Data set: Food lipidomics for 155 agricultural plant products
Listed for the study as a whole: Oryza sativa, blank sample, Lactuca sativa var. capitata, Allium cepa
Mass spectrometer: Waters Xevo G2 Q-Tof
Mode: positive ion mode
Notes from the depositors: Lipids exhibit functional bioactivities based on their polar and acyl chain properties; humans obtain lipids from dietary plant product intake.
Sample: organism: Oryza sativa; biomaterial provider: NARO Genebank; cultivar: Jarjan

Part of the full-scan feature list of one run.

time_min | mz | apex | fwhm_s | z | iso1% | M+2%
1.07 | 293.2071 | 7.0e2 | 2 | - | - | -
1.07 | 201.1124 | 1.2e3 | 4 | - | - | -
1.07 | 115.0755 | 1.1e3 | 9 | - | - | -
1.07 | 225.1128 | 1.0e3 | 5 | - | - | -
1.07 | 295.2230 | 6.9e2 | 2 | - | - | -
1.08 | 190.9591 | 1.3e3 | 1 | - | - | -
1.08 | 262.1655 | 9.7e2 | 5 | - | - | -
1.08 | 269.1396 | 9.4e2 | 3 | - | - | -
1.08 | 271.1574 | 6.7e2 | 5 | - | - | -
1.08 | 171.1029 | 9.1e2 | 7 | - | - | -
1.08 | 199.1321 | 6.2e2 | 4 | - | - | -
1.08 | 315.2536 | 5.9e2 | 2 | - | - | -
1.08 | 260.1467 | 1.1e3 | 4 | - | - | -
1.08 | 171.0989 | 9.2e2 | 3 | - | - | -
1.08 | 241.2141 | 7.6e2 | 2 | - | - | -
1.08 | 241.1466 | 6.7e2 | 4 | - | - | -
1.09 | 239.1629 | 6.6e2 | 3 | - | - | -
1.09 | 213.1133 | 1.2e3 | 2 | - | - | -
1.09 | 123.0785 | 1.2e3 | 2 | - | - | -
1.09 | 251.1819 | 1.0e3 | 2 | - | - | -
1.09 | 204.1196 | 9.7e2 | 3 | - | - | -
1.09 | 274.1613 | 8.6e2 | 4 | - | - | -
1.09 | 197.1559 | 7.2e2 | 2 | - | - | -
1.09 | 253.1002 | 6.9e2 | 2 | - | - | -
1.09 | 255.1207 | 6.1e2 | 3 | - | - | -
1.10 | 269.1709 | 9.4e2 | 1 | - | - | -
1.10 | 193.1252 | 6.8e2 | 3 | - | - | -
1.10 | 311.2922 | 6.2e2 | 3 | - | - | -
1.10 | 146.9813 | 1.1e3 | 2 | - | - | -
1.10 | 171.1069 | 6.8e2 | 3 | - | - | -
1.11 | 141.0920 | 1.2e3 | 10 | - | - | -
1.11 | 151.0970 | 7.4e2 | 5 | - | - | -
1.11 | 255.1941 | 6.8e2 | 11 | - | - | -
1.11 | 109.1014 | 5.9e2 | 8 | - | - | -
1.11 | 227.2007 | 1.0e3 | 9 | - | - | -
1.11 | 139.0514 | 9.4e2 | 3 | - | - | -
1.11 | 195.1227 | 8.4e2 | 2 | - | - | -
1.11 | 199.0957 | 8.0e2 | 5 | - | - | -
1.11 | 271.1801 | 6.7e2 | 3 | - | - | -
1.12 | 288.1804 | 9.9e2 | 10 | - | - | -
1.12 | 251.1267 | 1.2e3 | 2 | - | - | -
1.12 | 218.1353 | 1.1e3 | 2 | - | - | -
1.12 | 251.1900 | 8.1e2 | 2 | - | - | -
1.12 | 185.0823 | 6.3e2 | 2 | - | - | -
1.13 | 123.0816 | 1.5e3 | 5 | - | - | -
1.13 | 193.1420 | 1.0e3 | 3 | - | - | -
1.13 | 225.1036 | 9.1e2 | 2 | - | - | -
1.13 | 285.1690 | 8.1e2 | 3 | - | - | -
1.13 | 241.1809 | 6.6e2 | 1 | - | - | -
1.13 | 157.0865 | 1.4e3 | 12 | - | - | -
1.13 | 193.1198 | 8.5e2 | 4 | - | - | -
1.14 | 213.1475 | 8.3e2 | 5 | - | - | -
1.14 | 129.1029 | 7.9e2 | 7 | - | - | -
1.14 | 171.1458 | 7.7e2 | 3 | - | - | -
1.14 | 295.1907 | 7.5e2 | 2 | - | - | -
1.14 | 251.1823 | 6.2e2 | 2 | - | - | -
1.15 | 239.1258 | 1.3e3 | 2 | - | - | -
1.15 | 262.1632 | 8.4e2 | 4 | - | - | -
1.15 | 130.1574 | 6.2e2 | 4 | - | - | -
1.15 | 322.2331 | 6.0e2 | 2 | - | - | -
1.15 | 255.1605 | 1.2e3 | 5 | - | - | -
1.15 | 267.1654 | 6.6e2 | 2 | - | - | -
1.15 | 179.1150 | 6.3e2 | 2 | - | - | -
1.15 | 283.1565 | 8.3e2 | 1 | - | - | -
1.15 | 171.0928 | 8.1e2 | 2 | - | - | -
1.15 | 241.1436 | 7.4e2 | 1 | - | - | -
1.15 | 256.1565 | 7.1e2 | 1 | - | - | -
1.15 | 181.1217 | 6.6e2 | 3 | - | - | -
1.16 | 246.1756 | 8.1e2 | 2 | - | - | -
1.16 | 199.1696 | 7.0e2 | 3 | - | - | -
1.16 | 269.2483 | 1.4e3 | 5 | - | - | -
1.16 | 197.1186 | 8.3e2 | 2 | - | - | -
1.16 | 245.1407 | 6.1e2 | 2 | - | - | -
1.16 | 197.1574 | 5.9e2 | 3 | - | - | -
1.17 | 269.2107 | 8.8e2 | 1 | - | - | -
1.17 | 253.1403 | 8.8e2 | 7 | - | - | -
1.17 | 139.0425 | 7.1e2 | 1 | - | - | -
1.17 | 193.1247 | 6.5e2 | 2 | - | - | -
1.17 | 267.1241 | 6.4e2 | 1 | - | - | -
1.17 | 223.0954 | 6.0e2 | 1 | - | - | -
1.17 | 213.1118 | 1.7e3 | 2 | - | - | -
1.17 | 170.1285 | 1.5e3 | 15 | - | - | -
1.17 | 153.0919 | 1.5e3 | 1 | - | - | -
1.17 | 185.1162 | 1.0e3 | 2 | - | - | -
1.17 | 274.1624 | 9.3e2 | 2 | - | - | -
1.18 | 391.2837 | 9.2e2 | 8 | - | - | -
1.18 | 271.1552 | 6.8e2 | 3 | - | - | -
1.18 | 225.1792 | 6.4e2 | 4 | - | - | -
1.18 | 257.1389 | 5.9e2 | 3 | - | - | -
1.18 | 265.1421 | 5.9e2 | 3 | - | - | -
1.18 | 146.9805 | 1.1e3 | 19 | - | - | -
1.18 | 179.1091 | 9.6e2 | 5 | - | - | -
1.18 | 302.1569 | 7.2e2 | 2 | - | - | -
1.18 | 237.1506 | 7.1e2 | 3 | - | - | -
1.18 | 260.1466 | 1.2e3 | 2 | - | - | -
1.18 | 244.1560 | 1.1e3 | 5 | - | - | -
1.18 | 225.1482 | 9.6e2 | 12 | - | - | -
1.18 | 393.2745 | 7.9e2 | 2 | - | - | -
1.18 | 267.1556 | 6.1e2 | 3 | - | - | -
1.19 | 353.2682 | 1.3e3 | 5 | - | - | -
1.19 | 211.0969 | 1.3e3 | 29 | - | - | -
1.19 | 119.0897 | 1.0e3 | 13 | - | - | -
1.19 | 185.1193 | 8.0e2 | 6 | - | - | -
1.19 | 195.1190 | 7.1e2 | 5 | - | - | -
1.19 | 277.2140 | 1.1e3 | 6 | - | - | -
1.19 | 244.1509 | 1.0e3 | 2 | - | - | -
1.20 | 225.1048 | 7.7e2 | 5 | - | - | -
1.20 | 182.1947 | 7.0e2 | 3 | - | - | -
1.20 | 283.1480 | 6.3e2 | 4 | - | - | -
1.20 | 167.0694 | 5.9e2 | 7 | - | - | -
1.21 | 171.1017 | 1.2e3 | 9 | - | - | -
1.21 | 239.1235 | 9.4e2 | 4 | - | - | -
1.21 | 171.1448 | 8.7e2 | 3 | - | - | -
1.21 | 243.1220 | 7.1e2 | 12 | - | - | -
1.21 | 311.2978 | 6.5e2 | 3 | - | - | -
1.22 | 279.2315 | 1.8e3 | 6 | - | - | -
1.22 | 123.0789 | 9.8e2 | 3 | - | - | -
1.22 | 288.1796 | 8.2e2 | 5 | - | - | -
1.22 | 199.0986 | 7.6e2 | 5 | - | - | -
1.22 | 239.1606 | 6.0e2 | 3 | - | - | -
1.23 | 187.0988 | 9.3e2 | 7 | - | - | -
1.23 | 244.1548 | 7.8e2 | 4 | - | - | -
1.24 | 139.0482 | 1.1e3 | 9 | - | - | -
1.24 | 274.1638 | 1.0e3 | 4 | - | - | -
1.24 | 157.0815 | 9.5e2 | 6 | - | - | -
1.24 | 267.1616 | 8.3e2 | 4 | - | - | -
1.24 | 195.1386 | 8.2e2 | 5 | - | - | -
1.24 | 355.2817 | 7.5e2 | 7 | - | - | -
1.24 | 237.1093 | 6.8e2 | 5 | - | - | -
1.24 | 293.1781 | 6.4e2 | 6 | - | - | -
1.24 | 353.2722 | 5.9e2 | 3 | - | - | -
1.25 | 267.1205 | 7.5e2 | 5 | - | - | -
1.25 | 302.1956 | 7.2e2 | 13 | - | - | -
1.26 | 171.1495 | 1.1e3 | 13 | - | - | -
1.26 | 262.1627 | 8.7e2 | 8 | - | - | -
1.26 | 239.1556 | 6.8e2 | 3 | - | - | -
1.26 | 213.1494 | 6.6e2 | 4 | - | - | -
1.26 | 243.1167 | 6.3e2 | 5 | - | - | -
1.27 | 197.1164 | 8.8e2 | 12 | - | - | -
1.27 | 165.0904 | 6.8e2 | 15 | - | - | -
1.28 | 239.1282 | 1.4e3 | 9 | - | - | -
1.28 | 181.1219 | 7.5e2 | 3 | - | - | -
1.29 | 245.1392 | 1.7e3 | 3 | - | - | -
1.29 | 185.1139 | 1.2e3 | 4 | - | - | -
1.29 | 209.1184 | 1.2e3 | 6 | - | - | -
1.29 | 259.1884 | 1.1e3 | 6 | - | - | -
1.29 | 243.1272 | 7.8e2 | 12 | - | - | -
1.30 | 188.9586 | 1.6e3 | 32 | - | - | -
1.30 | 211.1295 | 1.5e3 | 8 | - | - | -
1.30 | 225.1121 | 1.3e3 | 18 | - | - | -
1.30 | 281.2625 | 1.2e3 | 5 | - | - | -
1.30 | 288.1732 | 8.4e2 | 11 | - | - | -
1.31 | 255.1525 | 1.6e3 | 5 | - | - | -
1.31 | 195.1027 | 8.7e2 | 5 | - | - | -
1.31 | 269.1715 | 8.6e2 | 7 | - | - | -
1.31 | 181.1205 | 8.0e2 | 10 | - | - | -
1.31 | 257.2107 | 7.4e2 | 9 | - | - | -
1.34 | 255.1586 | 1.6e3 | 15 | - | - | -
1.34 | 311.2926 | 1.1e3 | 13 | - | - | -
1.34 | 109.0639 | 6.2e2 | 8 | - | - | -
1.35 | 213.1148 | 1.2e3 | 5 | - | - | -
1.35 | 195.1352 | 7.4e2 | 11 | - | - | -
1.35 | 480.3016 | 7.3e2 | 6 | - | - | -
1.35 | 223.1351 | 6.8e2 | 9 | - | - | -
1.35 | 199.1778 | 6.1e2 | 5 | - | - | -
1.36 | 213.1105 | 1.2e3 | 11 | - | - | -
1.36 | 215.1308 | 7.4e2 | 14 | - | - | -
1.36 | 281.2200 | 6.1e2 | 4 | - | - | -
1.37 | 280.2653 | 1.2e3 | 3 | - | - | -
1.37 | 155.1104 | 1.0e3 | 5 | - | - | -
1.37 | 245.1394 | 8.3e2 | 5 | - | - | -
1.37 | 134.1174 | 6.6e2 | 11 | - | - | -
1.38 | 267.1536 | 9.6e2 | 11 | - | - | -
1.38 | 201.1123 | 9.5e2 | 6 | - | - | -
1.38 | 274.1663 | 8.5e2 | 7 | - | - | -
1.39 | 171.1508 | 1.1e3 | 5 | - | - | -
1.39 | 193.1220 | 1.1e3 | 7 | - | - | -
1.39 | 237.1781 | 9.2e2 | 4 | - | - | -
1.39 | 318.1865 | 7.7e2 | 6 | - | - | -
1.40 | 171.1042 | 9.4e2 | 6 | - | - | -
1.40 | 391.2837 | 6.1e2 | 4 | - | - | -
1.40 | 304.1721 | 5.9e2 | 4 | - | - | -
1.40 | 255.1637 | 1.0e3 | 5 | - | - | -
1.40 | 257.1364 | 8.4e2 | 15 | - | - | -
1.40 | 151.0972 | 6.1e2 | 13 | - | - | -
1.41 | 199.0959 | 9.2e2 | 9 | - | - | -
1.41 | 300.2909 | 8.5e2 | 6 | - | - | -
1.41 | 197.1176 | 7.6e2 | 3 | - | - | -
1.41 | 150.0293 | 5.9e2 | 3 | - | - | -
1.42 | 288.1846 | 8.7e2 | 5 | - | - | -
1.42 | 223.1342 | 7.0e2 | 4 | - | - | -
1.42 | 277.1824 | 6.0e2 | 3 | - | - | -
1.43 | 448.2426 | 9.7e2 | 3 | - | - | -
1.43 | 209.1158 | 9.1e2 | 10 | - | - | -
1.43 | 269.1410 | 7.8e2 | 4 | - | - | -
1.43 | 171.1549 | 7.7e2 | 3 | - | - | -
1.43 | 211.1671 | 7.5e2 | 12 | - | - | -
1.43 | 139.0432 | 6.4e2 | 3 | - | - | -
1.43 | 185.0815 | 6.0e2 | 7 | - | - | -
1.43 | 223.1726 | 5.9e2 | 2 | - | - | -
